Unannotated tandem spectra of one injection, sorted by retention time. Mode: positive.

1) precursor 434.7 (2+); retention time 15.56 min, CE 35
strong (>30%): 326.2 331.3 538.1 543.2
medium (5-30%): 226.3 308.1 313.2 328.6 544.0 656.2

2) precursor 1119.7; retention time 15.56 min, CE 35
strong (>30%): 443.3 1008.9 1030.2

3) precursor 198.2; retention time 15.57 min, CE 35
strong (>30%): 69.4 81.3 83.2 93.3 97.3 107.3 111.3 121.2 180.2 181.2

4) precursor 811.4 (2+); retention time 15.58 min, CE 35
strong (>30%): 680.2 736.7
medium (5-30%): 666.3 681.0 722.9 737.5 788.4 789.0 1164.8 1165.6

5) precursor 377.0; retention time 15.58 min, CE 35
strong (>30%): 308.0 309.0

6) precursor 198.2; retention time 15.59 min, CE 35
strong (>30%): 81.2 83.4 93.3 95.3 97.3 107.3 111.3 114.3 121.2 181.2

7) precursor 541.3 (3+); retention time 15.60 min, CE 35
strong (>30%): 736.5
medium (5-30%): 491.4 509.7 525.5 680.1
weak (<5%): 456.3 497.8 582.7 626.3 737.3

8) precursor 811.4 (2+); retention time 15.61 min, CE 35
strong (>30%): 680.2 736.9
medium (5-30%): 666.5 681.0 722.8 788.3 793.6 1164.4 1165.5 1222.5

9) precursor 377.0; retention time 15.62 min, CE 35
strong (>30%): 308.0 309.0

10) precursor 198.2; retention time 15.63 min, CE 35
strong (>30%): 69.3 81.3 83.2 95.3 97.2 107.2 114.3 121.2 180.2 181.3

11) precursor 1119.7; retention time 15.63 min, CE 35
strong (>30%): 898.5 1057.1
medium (5-30%): 1026.2 1030.5

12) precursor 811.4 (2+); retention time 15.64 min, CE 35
strong (>30%): 680.4 736.9
medium (5-30%): 666.3 679.8 722.9 788.4 793.5 1164.7 1165.6 1222.5

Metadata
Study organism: Spinacia oleracea
Instrument: LTQ-FT (Thermo Fisher Scientific)
Sample: organism: Spinacia oleracea; tissue: leaf; cultivar: Kanaji
Data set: Comparison of leaf metabolites among spinach varieties
Repository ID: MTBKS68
